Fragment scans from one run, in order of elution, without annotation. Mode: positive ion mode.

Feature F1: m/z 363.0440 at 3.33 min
(353.0592, 100) (363.0440, 56) (335.0484, 55) (208.0399, 23) (226.0503, 9) (180.0446, 9) (90.9773, 8) (198.0546, 6) (317.0390, 5) (271.0872, 5)
(84.9602, 4)

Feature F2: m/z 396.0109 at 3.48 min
(344.9996, 100) (363.0104, 17) (326.9888, 17) (272.0006, 8) (368.0159, 4)

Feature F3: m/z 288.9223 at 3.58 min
(90.9772, 100) (220.9348, 34)

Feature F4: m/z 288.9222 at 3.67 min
(90.9772, 100) (220.9346, 33)

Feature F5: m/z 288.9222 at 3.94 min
(90.9772, 100) (220.9345, 36)

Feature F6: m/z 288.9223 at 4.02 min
(90.9772, 100) (220.9347, 30) (242.9068, 5)

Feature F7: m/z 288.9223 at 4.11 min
(90.9772, 100) (220.9344, 35)

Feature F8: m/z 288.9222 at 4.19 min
(90.9772, 100) (220.9343, 31)

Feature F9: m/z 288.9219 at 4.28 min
(90.9772, 100) (220.9346, 35)

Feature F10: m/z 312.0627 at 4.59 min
(312.0611, 100) (156.0109, 11) (277.0677, 10) (80.9485, 6) (160.1045, 5)

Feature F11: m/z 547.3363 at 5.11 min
(111.0444, 100) (269.0365, 95) (194.9998, 28) (251.0258, 20)

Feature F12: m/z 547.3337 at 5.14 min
(111.0444, 100) (269.0365, 94) (195.0000, 30) (251.0261, 15) (83.0496, 5)

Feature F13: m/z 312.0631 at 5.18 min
(312.0629, 100) (284.0921, 12) (266.0812, 11) (174.1484, 4) (160.1334, 2) (176.1368, 1) (175.1473, 1)

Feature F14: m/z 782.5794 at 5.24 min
(236.1494, 100) (782.5783, 67) (750.5500, 50) (474.3799, 39) (456.3700, 27) (144.1016, 21) (512.3201, 12) (184.0728, 5) (137.0600, 5) (494.3114, 5)
(598.2146, 5) (213.1639, 5) (226.0449, 5) (297.3696, 4)

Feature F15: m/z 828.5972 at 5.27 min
(184.0735, 100) (741.5279, 62) (347.2187, 16) (86.0969, 11) (828.5939, 10) (769.5200, 7) (124.9998, 6) (329.2078, 5) (797.8783, 4) (278.0095, 4)
(725.5251, 4) (321.1420, 4)

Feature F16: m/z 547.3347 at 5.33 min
(111.0444, 100) (269.0365, 92) (195.0000, 28) (251.0260, 19)

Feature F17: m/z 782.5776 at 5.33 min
(236.1493, 100) (782.5773, 62) (750.5503, 44) (474.3810, 33) (144.1019, 22) (456.3689, 21) (512.3231, 10) (184.0734, 9) (494.3116, 5) (162.1126, 4)

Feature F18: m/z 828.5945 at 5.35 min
(184.0734, 100) (741.5280, 63) (86.0970, 16) (828.5963, 15) (347.2201, 13) (125.0002, 7) (725.5284, 5) (459.2730, 4)

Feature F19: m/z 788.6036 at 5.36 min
(236.1494, 100) (788.6052, 72) (524.3590, 30) (506.3479, 17) (144.1018, 17) (500.3947, 14) (482.3842, 14) (184.0738, 13) (701.4948, 12) (289.2175, 8)
(162.1129, 5) (84.0816, 4)

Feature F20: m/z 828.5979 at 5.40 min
(184.0735, 100) (741.5276, 77) (347.2192, 15) (828.5972, 15) (86.0969, 13) (329.2081, 6) (125.0001, 6) (769.5192, 5) (725.5312, 5)

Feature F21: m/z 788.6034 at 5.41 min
(236.1493, 100) (788.6049, 80) (524.3578, 33) (144.1019, 18) (506.3485, 16) (184.0739, 13) (500.3943, 13) (701.4977, 11) (482.3820, 10) (289.2185, 4)
(84.0815, 4)

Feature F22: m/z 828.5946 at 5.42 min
(184.0734, 100) (741.5273, 72) (828.5940, 16) (86.0971, 14) (347.2195, 14) (124.9998, 6) (329.2100, 5)

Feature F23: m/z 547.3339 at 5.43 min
(111.0445, 100) (269.0366, 95) (194.9999, 30) (251.0260, 21)

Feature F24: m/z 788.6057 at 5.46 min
(236.1494, 100) (788.6041, 77) (524.3593, 36) (144.1019, 16) (506.3488, 15) (500.3962, 14) (184.0731, 12) (701.4993, 10) (482.3845, 9) (162.1128, 6)
(289.2183, 5)

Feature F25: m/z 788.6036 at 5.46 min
(236.1493, 100) (788.6054, 71) (524.3580, 31) (144.1020, 17) (506.3487, 15) (500.3951, 14) (482.3838, 12) (184.0737, 11) (701.4995, 7) (289.2164, 5)
(162.1125, 5)

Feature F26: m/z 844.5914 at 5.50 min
(723.5170, 100) (757.5253, 53) (347.2201, 33) (844.5906, 31) (184.0735, 31) (727.5095, 18) (741.5274, 17) (236.1481, 17) (140.0684, 14) (329.2096, 12)
(459.2706, 9) (699.5118, 7) (345.2053, 7) (441.2617, 7) (387.2492, 5) (97.0291, 5) (377.3082, 4)

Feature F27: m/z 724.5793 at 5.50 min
(236.1493, 100) (706.5616, 64) (724.5833, 38) (446.3481, 21) (144.1020, 16) (428.3367, 9) (496.3632, 8) (478.3521, 6) (474.3777, 5) (81.0705, 5)
(535.4719, 5) (162.1125, 5) (472.3617, 4)

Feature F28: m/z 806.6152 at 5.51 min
(236.1494, 100) (788.6036, 71) (524.3585, 27) (144.1019, 16) (500.3950, 14) (506.3482, 14) (184.0735, 13) (482.3839, 10) (162.1124, 6) (289.2165, 6)

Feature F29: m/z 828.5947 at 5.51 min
(184.0735, 100) (741.5278, 54) (86.0970, 14) (828.5953, 12) (347.2194, 10) (124.9999, 7) (329.2099, 6)

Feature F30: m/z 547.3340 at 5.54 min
(111.0444, 100) (269.0365, 90) (194.9998, 29) (251.0260, 19)

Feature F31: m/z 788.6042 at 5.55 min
(236.1492, 100) (788.6039, 86) (524.3586, 30) (144.1019, 19) (506.3474, 14) (500.3955, 14) (482.3860, 11) (184.0729, 9) (289.2181, 5)

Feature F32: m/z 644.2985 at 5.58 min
(268.0967, 100) (286.1072, 48) (314.1385, 26)

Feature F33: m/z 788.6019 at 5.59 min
(236.1494, 100) (788.6039, 63) (524.3586, 30) (144.1020, 16) (506.3488, 14) (500.3956, 13) (482.3842, 11) (184.0739, 7) (289.2166, 6) (162.1123, 5)

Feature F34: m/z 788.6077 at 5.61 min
(236.1494, 100) (788.6038, 73) (524.3592, 31) (144.1022, 16) (500.3938, 15) (506.3480, 12) (482.3845, 10) (184.0735, 7) (289.2161, 6) (162.1123, 4)
(165.1273, 4)

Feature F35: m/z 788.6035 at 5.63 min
(236.1493, 100) (788.6039, 81) (524.3587, 33) (506.3482, 18) (144.1019, 17) (500.3947, 14) (482.3841, 12) (184.0736, 7) (289.2157, 6) (162.1126, 4)

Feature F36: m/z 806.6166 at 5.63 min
(236.1493, 100) (788.6036, 69) (524.3584, 26) (144.1020, 18) (500.3946, 13) (506.3478, 13) (184.0734, 12) (482.3837, 11) (493.2870, 6) (289.2163, 6)
(162.1126, 5) (97.0288, 5)

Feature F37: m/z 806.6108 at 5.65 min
(236.1492, 100) (788.6035, 68) (524.3583, 27) (144.1019, 18) (506.3477, 12) (500.3943, 12) (482.3839, 11) (806.6013, 11) (184.0734, 10) (162.1124, 5)
(289.2160, 5)

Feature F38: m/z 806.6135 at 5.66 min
(236.1493, 100) (788.6034, 75) (524.3583, 27) (144.1019, 18) (500.3944, 14) (506.3477, 13) (482.3842, 11) (184.0734, 10) (289.2164, 5) (162.1125, 5)

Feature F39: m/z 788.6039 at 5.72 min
(236.1492, 100) (788.6035, 68) (524.3584, 30) (144.1019, 16) (506.3476, 13) (500.3943, 13) (482.3842, 10) (289.2161, 6) (184.0735, 5) (162.1124, 5)

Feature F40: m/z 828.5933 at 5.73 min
(184.0735, 100) (741.5279, 30) (86.0970, 13) (828.5961, 8) (236.1494, 6) (125.0000, 5) (347.2191, 4)

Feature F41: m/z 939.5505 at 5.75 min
(556.1958, 100) (629.2247, 68) (497.1822, 16) (569.2034, 7)

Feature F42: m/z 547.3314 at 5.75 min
(111.0444, 100) (269.0365, 88) (519.1701, 30) (194.9998, 28) (251.0260, 20) (491.1754, 14) (398.1421, 7) (397.1333, 5) (518.1590, 4)

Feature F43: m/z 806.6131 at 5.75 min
(236.1493, 100) (788.6034, 68) (524.3584, 28) (144.1020, 16) (500.3944, 14) (506.3476, 13) (482.3842, 10) (184.0735, 7) (289.2162, 5) (162.1124, 5)

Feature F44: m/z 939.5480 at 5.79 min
(556.1959, 100) (629.2246, 59) (497.1825, 16) (569.2034, 7)

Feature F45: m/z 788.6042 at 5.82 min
(236.1492, 100) (788.6034, 71) (524.3584, 30) (144.1019, 17) (506.3479, 15) (500.3946, 15) (482.3838, 12) (184.0734, 9) (289.2160, 6) (162.1125, 6)

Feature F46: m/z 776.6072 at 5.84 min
(236.1492, 100) (776.6035, 59) (758.5930, 41) (144.1020, 18) (184.0735, 15) (498.3797, 10) (500.3937, 9) (446.3464, 9) (494.3477, 6) (428.3378, 6)
(482.3853, 5) (162.1124, 5) (480.3683, 5) (512.3589, 5) (514.3749, 4)

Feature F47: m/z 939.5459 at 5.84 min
(556.1957, 100) (629.2245, 67) (497.1820, 17) (569.2041, 7)

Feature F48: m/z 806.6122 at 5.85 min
(236.1492, 100) (788.6033, 74) (524.3582, 27) (144.1019, 18) (500.3944, 14) (806.6008, 14) (506.3477, 12) (482.3836, 10) (184.0733, 9) (162.1125, 5)
(289.2159, 5)

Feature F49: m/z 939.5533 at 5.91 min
(556.1958, 100) (629.2247, 72) (497.1813, 16) (569.2040, 7)

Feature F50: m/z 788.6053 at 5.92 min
(236.1492, 100) (788.6038, 70) (524.3582, 30) (144.1019, 18) (506.3481, 13) (500.3944, 13) (482.3842, 11) (184.0735, 9) (289.2159, 5) (162.1126, 5)

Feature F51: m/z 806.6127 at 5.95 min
(236.1493, 100) (788.6035, 65) (524.3582, 27) (144.1019, 16) (500.3943, 13) (806.6008, 13) (506.3475, 11) (482.3843, 10) (184.0734, 9) (289.2160, 6)
(162.1126, 5) (252.1439, 4)

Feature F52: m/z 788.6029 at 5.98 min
(236.1492, 100) (788.6039, 73) (524.3584, 29) (144.1020, 16) (506.3477, 15) (500.3949, 14) (482.3841, 11) (184.0735, 7) (289.2158, 5) (162.1125, 5)

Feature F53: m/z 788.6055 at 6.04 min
(236.1493, 100) (788.6041, 73) (524.3585, 27) (144.1020, 16) (500.3949, 13) (506.3470, 12) (482.3844, 10) (289.2166, 6) (162.1125, 5)

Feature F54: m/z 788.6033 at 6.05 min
(236.1493, 100) (788.6036, 77) (524.3584, 31) (144.1020, 17) (500.3944, 14) (506.3477, 14) (482.3842, 12) (289.2162, 5) (162.1125, 5)

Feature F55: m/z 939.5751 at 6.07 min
(556.1958, 100) (629.2246, 61) (497.1812, 16) (659.3623, 9) (569.2045, 5) (405.1364, 4)

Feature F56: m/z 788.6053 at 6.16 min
(236.1493, 100) (788.6036, 82) (524.3590, 28) (144.1020, 17) (500.3943, 14) (506.3489, 13) (482.3848, 11) (289.2155, 6) (162.1122, 5)

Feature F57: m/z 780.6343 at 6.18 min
(236.1492, 100) (762.6239, 82) (498.3788, 24) (500.3946, 22) (144.1019, 17) (780.6299, 17) (482.3842, 14) (480.3681, 12) (162.1125, 5) (104.1073, 4)

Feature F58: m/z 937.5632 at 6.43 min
(617.2612, 100) (529.2468, 18) (585.2348, 14) (557.2408, 14) (589.2661, 6) (895.5578, 6) (297.1595, 6) (544.2305, 6) (599.2505, 6) (298.1670, 4)
(659.2719, 4)

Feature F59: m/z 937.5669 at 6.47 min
(617.2609, 100) (529.2469, 18) (585.2341, 13) (557.2397, 13) (895.5565, 7) (297.1598, 6) (589.2657, 6) (544.2305, 5) (298.1676, 5)

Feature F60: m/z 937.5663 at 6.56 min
(617.2609, 100) (529.2469, 17) (557.2402, 12) (585.2344, 11) (895.5571, 7) (544.2316, 7) (297.1600, 6) (589.2658, 6) (298.1674, 4)

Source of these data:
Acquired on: Q Exactive
Preparation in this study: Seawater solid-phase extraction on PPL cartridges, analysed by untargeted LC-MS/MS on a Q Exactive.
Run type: pooled QC
Project: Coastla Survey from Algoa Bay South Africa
